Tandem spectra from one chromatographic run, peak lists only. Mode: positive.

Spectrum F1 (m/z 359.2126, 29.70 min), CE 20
81.069 = 1000 | 75.025 = 973 | 292.355 = 378 | 83.951 = 243 | 136.182 = 243 | 232.858 = 243 | 311.100 = 243 | 318.097 = 243 | 346.325 = 243

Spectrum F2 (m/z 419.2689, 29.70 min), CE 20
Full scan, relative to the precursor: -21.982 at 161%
419.272 = 1000 | 62.049 = 450 | 87.064 = 450 | 89.046 = 450 | 183.042 = 450 | 287.220 = 450 | 290.725 = 450 | 297.995 = 450 | 299.816 = 450 | 311.344 = 450 | 323.957 = 450 | 353.200 = 450 | 390.290 = 450 | 407.929 = 450

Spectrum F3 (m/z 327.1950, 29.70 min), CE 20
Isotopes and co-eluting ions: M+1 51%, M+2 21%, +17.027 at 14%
45.033 = 1000 | 240.894 = 421 | 201.920 = 221 | 56.963 = 62 | 89.882 = 62 | 163.923 = 62 | 241.724 = 62 | 270.115 = 62

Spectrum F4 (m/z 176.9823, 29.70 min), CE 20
149.011 = 1000 | 53.937 = 648 | 60.002 = 270 | 48.898 = 243 | 70.023 = 243 | 138.139 = 243 | 144.059 = 243 | 168.935 = 243

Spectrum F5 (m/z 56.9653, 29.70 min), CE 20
56.964 = 1000 | 47.389 = 281 | 53.350 = 281

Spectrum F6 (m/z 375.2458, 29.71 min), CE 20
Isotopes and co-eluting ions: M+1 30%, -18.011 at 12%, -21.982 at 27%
375.245 = 1000 | 71.085 = 91 | 111.970 = 24 | 150.860 = 24 | 156.055 = 24 | 269.212 = 24 | 269.880 = 24 | 287.715 = 24 | 295.807 = 24 | 313.822 = 24

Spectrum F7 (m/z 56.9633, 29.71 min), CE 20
47.244 = 1000 | 49.008 = 1000 | 52.451 = 1000

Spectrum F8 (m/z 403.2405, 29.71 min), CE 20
403.239 = 1000 | 158.828 = 273 | 197.083 = 273 | 239.992 = 273 | 279.224 = 273 | 286.163 = 273 | 343.054 = 273 | 357.268 = 273 | 378.825 = 273

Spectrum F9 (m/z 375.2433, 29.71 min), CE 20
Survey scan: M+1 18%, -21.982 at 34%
375.246 = 1000 | 71.084 = 231 | 133.100 = 65 | 74.065 = 36 | 156.995 = 36 | 183.947 = 36 | 215.794 = 36 | 218.839 = 36 | 304.871 = 36 | 305.948 = 36 | 333.259 = 36

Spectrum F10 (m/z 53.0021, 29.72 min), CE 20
53.000 = 1000 | 47.834 = 265

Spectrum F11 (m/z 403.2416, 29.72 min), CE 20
403.236 = 1000 | 50.024 = 69 | 79.972 = 69 | 83.034 = 69 | 391.813 = 69 | 392.734 = 69

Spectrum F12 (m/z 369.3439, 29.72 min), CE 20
41.038 = 1000 | 177.084 = 913 | 105.069 = 891 | 229.880 = 848 | 59.032 = 783 | 179.153 = 761 | 184.105 = 696 | 154.015 = 565 | 165.089 = 543 | 243.208 = 413 | 221.203 = 196 | 271.807 = 196 | 275.849 = 196 | 315.054 = 196

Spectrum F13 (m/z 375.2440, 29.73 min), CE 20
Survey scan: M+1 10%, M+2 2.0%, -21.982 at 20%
375.246 = 1000 | 71.085 = 130 | 331.940 = 130 | 98.112 = 45 | 69.968 = 40 | 95.953 = 40 | 152.828 = 40 | 183.146 = 40 | 191.864 = 40 | 197.842 = 40 | 198.143 = 40 | 260.284 = 40 | 266.998 = 40 | 289.841 = 40

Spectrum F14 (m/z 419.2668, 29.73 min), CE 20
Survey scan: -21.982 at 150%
419.270 = 1000 | 116.929 = 750 | 361.266 = 528 | 59.933 = 250 | 115.980 = 250 | 123.897 = 250 | 210.268 = 250 | 263.216 = 250 | 299.729 = 250 | 382.732 = 250 | 404.660 = 250

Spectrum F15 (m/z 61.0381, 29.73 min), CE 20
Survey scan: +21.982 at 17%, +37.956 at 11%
50.427 = 1000 | 54.805 = 1000

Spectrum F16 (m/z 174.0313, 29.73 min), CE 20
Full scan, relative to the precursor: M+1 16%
95.032 = 1000 | 99.098 = 1000 | 137.864 = 1000 | 139.855 = 1000 | 151.054 = 1000

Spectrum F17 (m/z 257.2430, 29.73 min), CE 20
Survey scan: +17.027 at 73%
45.032 = 1000 | 159.016 = 824 | 49.068 = 132 | 71.885 = 132 | 113.074 = 132 | 121.873 = 132 | 146.194 = 132 | 154.176 = 132 | 219.204 = 132

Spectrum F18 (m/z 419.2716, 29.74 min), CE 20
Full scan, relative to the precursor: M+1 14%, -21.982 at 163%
419.272 = 1000 | 359.213 = 796 | 101.868 = 87 | 107.988 = 87 | 261.089 = 87 | 271.890 = 87 | 301.129 = 87 | 363.132 = 87

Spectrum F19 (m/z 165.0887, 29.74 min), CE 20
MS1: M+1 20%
41.396 = 1000 | 54.216 = 1000 | 59.101 = 1000 | 62.999 = 1000 | 70.727 = 1000 | 71.416 = 1000 | 85.232 = 1000 | 93.117 = 1000 | 139.374 = 1000

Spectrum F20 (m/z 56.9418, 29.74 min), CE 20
55.934 = 1000

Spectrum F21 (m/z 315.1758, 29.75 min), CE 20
132.900 = 1000 | 134.961 = 963 | 125.093 = 333 | 198.865 = 333 | 205.935 = 333 | 311.921 = 333 | 312.671 = 333

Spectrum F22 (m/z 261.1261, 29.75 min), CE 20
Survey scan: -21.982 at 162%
105.005 = 1000 | 82.118 = 209 | 92.004 = 209 | 185.138 = 209 | 192.149 = 209 | 219.132 = 209

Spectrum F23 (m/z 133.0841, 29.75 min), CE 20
56.943 = 1000 | 41.753 = 237 | 59.377 = 237 | 81.229 = 237 | 89.135 = 237 | 97.636 = 237 | 103.553 = 237 | 124.377 = 237

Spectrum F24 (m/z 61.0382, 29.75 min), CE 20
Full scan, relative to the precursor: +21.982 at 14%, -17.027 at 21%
45.472 = 1000 | 45.691 = 1000 | 48.521 = 1000 | 56.622 = 1000

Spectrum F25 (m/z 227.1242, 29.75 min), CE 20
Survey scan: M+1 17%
45.042 = 1000 | 45.034 = 542 | 67.915 = 125 | 84.875 = 125 | 92.923 = 125 | 95.118 = 125 | 143.993 = 125

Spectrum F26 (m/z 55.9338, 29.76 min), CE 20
55.934 = 1000

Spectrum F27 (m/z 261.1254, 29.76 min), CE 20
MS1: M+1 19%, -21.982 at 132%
163.971 = 1000 | 261.126 = 764 | 157.026 = 746 | 158.992 = 709 | 122.946 = 527 | 165.091 = 291 | 56.941 = 273 | 86.093 = 164

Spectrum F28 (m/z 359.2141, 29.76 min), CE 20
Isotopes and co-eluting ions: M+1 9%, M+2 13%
43.054 = 1000 | 56.971 = 900 | 237.973 = 740 | 359.216 = 380 | 65.972 = 180 | 145.944 = 180 | 231.115 = 180 | 231.230 = 180 | 255.180 = 180 | 295.923 = 180 | 299.903 = 180 | 300.671 = 180 | 307.181 = 180 | 327.059 = 180

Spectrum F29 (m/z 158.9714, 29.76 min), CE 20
55.946 = 1000 | 59.049 = 833 | 56.941 = 810 | 55.931 = 762

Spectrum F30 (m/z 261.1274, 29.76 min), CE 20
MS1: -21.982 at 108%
154.977 = 1000 | 73.068 = 880 | 153.968 = 761 | 141.934 = 702 | 261.125 = 657 | 55.936 = 582 | 169.987 = 552 | 96.937 = 478 | 160.949 = 149 | 73.914 = 134 | 99.024 = 134 | 116.890 = 134 | 122.071 = 134 | 204.980 = 134

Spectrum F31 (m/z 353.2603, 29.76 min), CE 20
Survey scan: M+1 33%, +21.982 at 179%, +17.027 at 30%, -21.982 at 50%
45.033 = 1000 | 121.073 = 712 | 53.038 = 586 | 61.040 = 448 | 83.030 = 379 | 59.041 = 103 | 109.098 = 103 | 124.988 = 103 | 150.124 = 103 | 177.017 = 103 | 178.904 = 103 | 189.929 = 103 | 322.682 = 103 | 341.652 = 103

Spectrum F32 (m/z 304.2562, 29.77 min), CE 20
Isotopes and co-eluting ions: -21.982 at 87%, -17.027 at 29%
171.873 = 1000 | 185.945 = 595 | 144.161 = 214 | 205.124 = 214 | 293.153 = 214 | 298.755 = 214

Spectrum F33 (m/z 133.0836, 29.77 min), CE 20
55.946 = 1000 | 82.532 = 243 | 86.414 = 243

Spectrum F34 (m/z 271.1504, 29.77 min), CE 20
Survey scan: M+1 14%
53.038 = 1000 | 180.979 = 979 | 151.901 = 896 | 183.908 = 667 | 189.090 = 667 | 260.966 = 625 | 47.018 = 188 | 107.053 = 188 | 109.098 = 188 | 168.005 = 188 | 171.879 = 188 | 177.943 = 188 | 179.217 = 188 | 245.787 = 188

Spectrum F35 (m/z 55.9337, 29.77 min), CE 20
55.933 = 1000 | 44.452 = 70

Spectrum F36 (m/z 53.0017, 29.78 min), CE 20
53.002 = 1000

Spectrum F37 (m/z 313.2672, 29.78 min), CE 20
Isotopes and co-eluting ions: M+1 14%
45.033 = 1000 | 110.974 = 679 | 243.957 = 583 | 180.954 = 440 | 116.906 = 381 | 108.080 = 107 | 112.153 = 107 | 158.812 = 107 | 173.058 = 107 | 210.143 = 107 | 212.043 = 107 | 276.329 = 107

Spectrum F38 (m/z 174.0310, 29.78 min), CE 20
48.856 = 1000 | 50.776 = 1000 | 54.050 = 1000 | 80.737 = 1000 | 151.545 = 1000 | 155.868 = 1000 | 161.299 = 1000 | 170.968 = 1000

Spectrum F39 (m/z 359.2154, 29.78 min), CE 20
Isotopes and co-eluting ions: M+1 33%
359.215 = 1000 | 57.070 = 552 | 150.913 = 375 | 175.919 = 94 | 224.203 = 94 | 230.237 = 94 | 265.009 = 94 | 281.163 = 94 | 285.239 = 94 | 287.801 = 94 | 293.756 = 94 | 340.654 = 94

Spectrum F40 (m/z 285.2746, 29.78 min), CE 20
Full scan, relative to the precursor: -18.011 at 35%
95.083 = 1000 | 74.012 = 278 | 92.982 = 167 | 233.098 = 167 | 243.972 = 167 | 248.808 = 167

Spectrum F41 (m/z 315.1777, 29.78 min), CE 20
143.081 = 1000 | 235.943 = 796 | 184.944 = 685 | 234.971 = 685 | 267.779 = 333 | 59.070 = 167 | 185.001 = 167 | 270.198 = 167 | 307.710 = 167

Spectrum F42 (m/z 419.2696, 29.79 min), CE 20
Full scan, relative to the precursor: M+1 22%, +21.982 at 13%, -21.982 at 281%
419.274 = 1000 | 351.419 = 192 | 239.072 = 47 | 281.353 = 47 | 287.731 = 47 | 385.961 = 47 | 400.915 = 47

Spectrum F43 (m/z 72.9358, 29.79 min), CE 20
55.933 = 1000 | 52.097 = 250

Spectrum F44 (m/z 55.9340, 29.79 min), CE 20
55.935 = 1000 | 43.674 = 205 | 49.225 = 205

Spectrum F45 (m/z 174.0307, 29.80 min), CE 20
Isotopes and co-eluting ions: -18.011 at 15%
45.914 = 1000 | 52.910 = 1000 | 61.965 = 1000 | 75.993 = 1000 | 103.993 = 1000 | 106.994 = 1000 | 114.092 = 1000

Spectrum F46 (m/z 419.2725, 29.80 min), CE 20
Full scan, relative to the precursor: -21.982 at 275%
419.268 = 1000 | 151.918 = 380 | 301.833 = 207 | 106.142 = 74 | 149.122 = 74 | 159.971 = 74 | 196.942 = 74 | 211.974 = 74 | 226.872 = 74 | 279.873 = 74 | 310.163 = 74 | 332.216 = 74 | 362.653 = 74

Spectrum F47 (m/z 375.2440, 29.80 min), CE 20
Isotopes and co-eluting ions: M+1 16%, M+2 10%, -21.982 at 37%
375.245 = 1000 | 61.041 = 169 | 361.048 = 158 | 93.956 = 35 | 107.101 = 35 | 276.876 = 35 | 277.286 = 35

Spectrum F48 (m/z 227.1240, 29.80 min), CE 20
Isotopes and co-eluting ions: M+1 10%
45.032 = 1000 | 166.956 = 469 | 132.903 = 388 | 176.215 = 184

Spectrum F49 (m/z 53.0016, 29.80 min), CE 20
48.427 = 1000 | 48.740 = 1000

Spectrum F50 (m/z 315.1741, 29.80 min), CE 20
195.001 = 1000 | 279.235 = 976 | 60.928 = 244 | 82.017 = 219 | 126.089 = 219 | 157.878 = 219 | 176.081 = 219 | 179.826 = 219 | 187.989 = 219 | 191.958 = 219 | 245.236 = 219 | 272.082 = 219

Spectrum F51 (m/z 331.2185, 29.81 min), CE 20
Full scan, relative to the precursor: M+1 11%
331.220 = 1000 | 312.918 = 921 | 55.936 = 724 | 195.935 = 697 | 89.057 = 658 | 239.235 = 566 | 296.068 = 513 | 241.949 = 500 | 261.216 = 460 | 148.989 = 408 | 61.038 = 355 | 132.902 = 303 | 43.053 = 290 | 102.945 = 197

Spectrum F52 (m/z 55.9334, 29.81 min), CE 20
55.933 = 1000 | 54.748 = 115

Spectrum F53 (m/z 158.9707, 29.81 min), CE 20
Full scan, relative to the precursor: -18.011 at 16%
56.942 = 1000 | 70.957 = 655 | 55.934 = 473 | 57.814 = 164 | 104.727 = 164 | 111.207 = 164

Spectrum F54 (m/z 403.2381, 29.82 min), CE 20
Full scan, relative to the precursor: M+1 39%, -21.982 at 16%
403.238 = 1000 | 103.090 = 231 | 161.949 = 231 | 180.958 = 231 | 274.884 = 231 | 284.310 = 231 | 342.027 = 231 | 351.050 = 231

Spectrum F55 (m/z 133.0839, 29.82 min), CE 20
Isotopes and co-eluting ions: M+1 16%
55.006 = 1000 | 56.018 = 1000 | 65.021 = 1000 | 83.018 = 1000 | 96.024 = 1000

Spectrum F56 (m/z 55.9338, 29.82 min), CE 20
55.933 = 1000 | 49.163 = 107 | 50.800 = 107

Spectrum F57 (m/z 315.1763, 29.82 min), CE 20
259.238 = 1000 | 167.916 = 837 | 116.964 = 571 | 158.897 = 531 | 65.033 = 184 | 70.052 = 184 | 146.145 = 184 | 195.163 = 184 | 244.233 = 184 | 252.913 = 184

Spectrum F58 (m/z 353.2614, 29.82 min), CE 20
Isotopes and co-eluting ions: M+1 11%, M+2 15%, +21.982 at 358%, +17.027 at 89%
71.083 = 1000 | 157.896 = 938 | 199.071 = 891 | 179.993 = 641 | 284.913 = 625 | 45.033 = 500 | 143.993 = 328 | 132.857 = 141 | 234.179 = 141 | 275.831 = 141

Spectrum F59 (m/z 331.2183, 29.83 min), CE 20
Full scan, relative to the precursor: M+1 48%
213.140 = 1000 | 53.002 = 917 | 159.025 = 917 | 150.913 = 750 | 269.248 = 542 | 57.069 = 479 | 314.080 = 354 | 243.944 = 292 | 113.007 = 188 | 224.099 = 188 | 271.963 = 188

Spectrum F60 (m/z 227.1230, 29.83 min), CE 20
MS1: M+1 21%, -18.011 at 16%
42.046 = 1000 | 42.592 = 1000 | 42.660 = 1000 | 47.607 = 1000 | 51.391 = 1000 | 63.707 = 1000 | 91.312 = 1000 | 99.405 = 1000 | 115.208 = 1000 | 123.775 = 1000 | 138.067 = 1000 | 206.330 = 1000 | 219.784 = 1000

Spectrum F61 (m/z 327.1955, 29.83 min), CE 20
45.034 = 1000 | 150.936 = 505 | 45.039 = 494 | 311.183 = 231 | 148.915 = 220 | 147.032 = 99 | 284.928 = 99

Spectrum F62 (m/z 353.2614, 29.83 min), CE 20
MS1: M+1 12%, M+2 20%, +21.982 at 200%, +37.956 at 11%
202.891 = 1000 | 267.906 = 744 | 189.988 = 465 | 44.047 = 209 | 78.012 = 209 | 85.096 = 209 | 124.125 = 209 | 140.903 = 209 | 149.816 = 209 | 233.751 = 209

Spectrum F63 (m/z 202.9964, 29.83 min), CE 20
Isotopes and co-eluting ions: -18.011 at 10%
56.942 = 1000 | 55.933 = 670 | 140.771 = 118 | 68.295 = 106 | 88.233 = 106 | 110.839 = 106 | 115.832 = 106 | 150.617 = 106 | 187.873 = 106

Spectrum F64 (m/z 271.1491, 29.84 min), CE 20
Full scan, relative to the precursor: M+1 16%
69.071 = 1000 | 133.910 = 898 | 194.988 = 881 | 231.010 = 695 | 150.911 = 627 | 57.068 = 610 | 192.936 = 508 | 174.918 = 475 | 268.790 = 407 | 55.931 = 322 | 41.992 = 153 | 61.907 = 153 | 151.994 = 153 | 160.974 = 153

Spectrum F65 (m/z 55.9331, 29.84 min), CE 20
52.435 = 1000

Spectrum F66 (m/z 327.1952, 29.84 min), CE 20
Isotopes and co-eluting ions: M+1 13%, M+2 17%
45.033 = 1000 | 130.977 = 931 | 89.056 = 794 | 102.946 = 441 | 220.017 = 363 | 115.938 = 274 | 196.181 = 225 | 153.856 = 88 | 158.068 = 88 | 195.117 = 88 | 200.771 = 88 | 205.012 = 88

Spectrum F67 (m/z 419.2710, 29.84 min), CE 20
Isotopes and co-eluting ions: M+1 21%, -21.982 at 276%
104.097 = 1000 | 126.157 = 1000 | 159.101 = 1000 | 211.165 = 1000 | 212.066 = 1000 | 223.227 = 1000 | 232.872 = 1000 | 282.778 = 1000 | 319.348 = 1000 | 372.197 = 1000 | 406.204 = 1000

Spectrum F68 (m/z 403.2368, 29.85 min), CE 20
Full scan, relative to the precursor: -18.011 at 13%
403.241 = 1000 | 368.042 = 645 | 280.950 = 434 | 153.988 = 118 | 210.945 = 118 | 219.882 = 118 | 236.184 = 118 | 249.989 = 118 | 250.009 = 118 | 262.243 = 118 | 376.924 = 118

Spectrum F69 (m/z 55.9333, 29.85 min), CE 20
44.931 = 1000 | 52.433 = 1000 | 52.679 = 1000

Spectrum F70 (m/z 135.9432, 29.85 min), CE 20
44.956 = 1000 | 79.006 = 1000 | 87.929 = 1000 | 117.146 = 1000

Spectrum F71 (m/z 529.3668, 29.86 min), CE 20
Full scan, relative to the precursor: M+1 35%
165.088 = 1000 | 335.255 = 378 | 164.115 = 289 | 43.950 = 200 | 65.906 = 200 | 92.958 = 200 | 99.104 = 200 | 105.039 = 200 | 298.842 = 200 | 317.044 = 200 | 338.161 = 200 | 356.911 = 200 | 434.398 = 200

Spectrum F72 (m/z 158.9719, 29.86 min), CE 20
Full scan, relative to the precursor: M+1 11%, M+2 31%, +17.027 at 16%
56.946 = 1000 | 153.221 = 400 | 49.149 = 360 | 81.697 = 360 | 85.412 = 360 | 100.539 = 360 | 103.077 = 360 | 105.400 = 360 | 119.404 = 360

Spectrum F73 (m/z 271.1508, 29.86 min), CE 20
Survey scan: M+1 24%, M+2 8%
45.031 = 1000 | 241.949 = 567 | 166.953 = 452 | 55.934 = 442 | 209.078 = 289 | 232.877 = 289 | 96.112 = 96 | 61.926 = 87 | 106.008 = 87 | 194.128 = 87 | 216.904 = 87 | 225.959 = 87 | 238.096 = 87

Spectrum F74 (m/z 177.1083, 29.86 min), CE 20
54.634 = 1000 | 56.320 = 1000 | 62.822 = 1000 | 74.108 = 1000 | 79.235 = 1000 | 104.136 = 1000 | 110.244 = 1000 | 115.561 = 1000 | 119.913 = 1000 | 121.346 = 1000 | 132.321 = 1000

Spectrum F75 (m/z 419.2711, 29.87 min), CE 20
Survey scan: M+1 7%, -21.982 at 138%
419.266 = 1000 | 286.927 = 292 | 73.000 = 69 | 222.776 = 69 | 235.046 = 69 | 260.855 = 69 | 347.396 = 69

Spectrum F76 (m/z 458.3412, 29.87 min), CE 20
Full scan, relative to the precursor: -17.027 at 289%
41.038 = 1000 | 339.196 = 981 | 196.961 = 846 | 398.922 = 596 | 232.834 = 404 | 58.069 = 173 | 232.278 = 173 | 277.333 = 173 | 312.121 = 173 | 349.891 = 173 | 383.833 = 173 | 396.012 = 173 | 409.321 = 173

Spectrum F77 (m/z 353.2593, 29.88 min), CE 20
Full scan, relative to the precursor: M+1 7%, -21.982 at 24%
45.032 = 1000 | 61.038 = 648 | 165.090 = 374 | 57.052 = 220 | 294.915 = 220 | 77.879 = 99 | 94.971 = 99 | 131.886 = 99 | 152.102 = 99 | 159.971 = 99 | 179.944 = 99 | 225.105 = 99 | 230.084 = 99

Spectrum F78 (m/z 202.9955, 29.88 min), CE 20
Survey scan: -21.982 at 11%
45.032 = 1000 | 70.907 = 188 | 92.887 = 188 | 165.796 = 188

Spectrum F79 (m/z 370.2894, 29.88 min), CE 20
45.033 = 1000 | 46.994 = 889 | 61.039 = 873 | 227.126 = 810 | 57.068 = 778 | 71.085 = 683 | 187.985 = 540 | 85.100 = 508 | 121.063 = 508 | 173.132 = 428 | 57.535 = 349 | 40.431 = 143 | 41.331 = 143 | 41.401 = 143

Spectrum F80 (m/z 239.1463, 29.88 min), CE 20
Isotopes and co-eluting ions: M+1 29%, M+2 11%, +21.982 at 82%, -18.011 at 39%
45.033 = 1000 | 145.963 = 228 | 44.990 = 200 | 149.964 = 200 | 76.949 = 62 | 135.991 = 62 | 167.110 = 62 | 211.000 = 62 | 215.794 = 62 | 230.881 = 62

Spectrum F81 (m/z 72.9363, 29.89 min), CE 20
55.933 = 1000 | 56.011 = 136 | 68.181 = 136

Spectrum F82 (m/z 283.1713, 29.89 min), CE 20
45.033 = 1000 | 97.087 = 396 | 69.069 = 358 | 71.084 = 358 | 57.070 = 269 | 61.039 = 246 | 55.622 = 67 | 57.153 = 67 | 62.737 = 67 | 90.001 = 67 | 92.140 = 67 | 102.999 = 67 | 106.011 = 67 | 113.596 = 67

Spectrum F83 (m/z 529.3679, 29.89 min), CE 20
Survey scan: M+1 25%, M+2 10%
177.107 = 1000 | 133.085 = 976 | 253.140 = 929 | 108.088 = 881 | 45.032 = 810 | 403.234 = 786 | 121.062 = 595 | 116.944 = 214 | 182.942 = 214 | 209.906 = 214 | 235.108 = 214 | 260.043 = 214 | 286.985 = 214 | 329.979 = 214

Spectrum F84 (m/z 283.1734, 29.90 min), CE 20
45.033 = 1000 | 67.054 = 298 | 240.226 = 262 | 123.972 = 251 | 53.038 = 225 | 162.967 = 225 | 51.270 = 47 | 57.479 = 47 | 64.525 = 47 | 73.679 = 47 | 88.611 = 47 | 111.678 = 47 | 113.382 = 47 | 138.362 = 47

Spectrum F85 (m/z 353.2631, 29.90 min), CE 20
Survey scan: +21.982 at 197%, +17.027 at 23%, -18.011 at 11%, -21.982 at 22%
45.032 = 1000 | 104.947 = 311 | 227.125 = 178 | 57.048 = 96 | 41.954 = 67 | 53.939 = 67 | 127.164 = 67 | 129.845 = 67 | 200.046 = 67 | 275.264 = 67 | 281.933 = 67 | 313.027 = 67 | 317.083 = 67 | 350.335 = 67

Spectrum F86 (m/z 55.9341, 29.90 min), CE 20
54.866 = 1000 | 56.027 = 1000

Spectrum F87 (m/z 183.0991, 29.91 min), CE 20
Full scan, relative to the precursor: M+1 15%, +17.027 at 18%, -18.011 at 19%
40.335 = 1000 | 41.572 = 1000 | 60.940 = 1000 | 72.567 = 1000 | 84.162 = 1000 | 85.096 = 1000 | 93.917 = 1000 | 166.785 = 1000

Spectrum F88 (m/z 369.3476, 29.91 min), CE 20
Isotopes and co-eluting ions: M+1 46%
61.039 = 1000 | 45.032 = 535 | 71.083 = 535 | 183.098 = 446 | 369.350 = 416 | 191.174 = 366 | 311.161 = 346 | 181.997 = 287 | 67.053 = 188 | 61.901 = 149 | 117.049 = 89 | 192.014 = 89 | 288.265 = 89

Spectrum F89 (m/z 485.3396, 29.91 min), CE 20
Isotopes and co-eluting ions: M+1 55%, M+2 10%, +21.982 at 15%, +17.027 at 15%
57.069 = 1000 | 121.062 = 523 | 42.009 = 511 | 359.202 = 489 | 235.129 = 466 | 150.068 = 295 | 165.088 = 284 | 271.149 = 261 | 442.230 = 261 | 64.968 = 102 | 87.867 = 102 | 139.864 = 102 | 179.788 = 102 | 254.718 = 102

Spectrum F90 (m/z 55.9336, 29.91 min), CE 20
55.935 = 1000 | 51.503 = 167 | 53.561 = 167

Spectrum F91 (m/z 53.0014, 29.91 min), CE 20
53.001 = 1000 | 48.077 = 265

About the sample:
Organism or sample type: Homo sapiens
MS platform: Bruker TIMS tof MS
Material: urine
Extract: FASP filtrate
Run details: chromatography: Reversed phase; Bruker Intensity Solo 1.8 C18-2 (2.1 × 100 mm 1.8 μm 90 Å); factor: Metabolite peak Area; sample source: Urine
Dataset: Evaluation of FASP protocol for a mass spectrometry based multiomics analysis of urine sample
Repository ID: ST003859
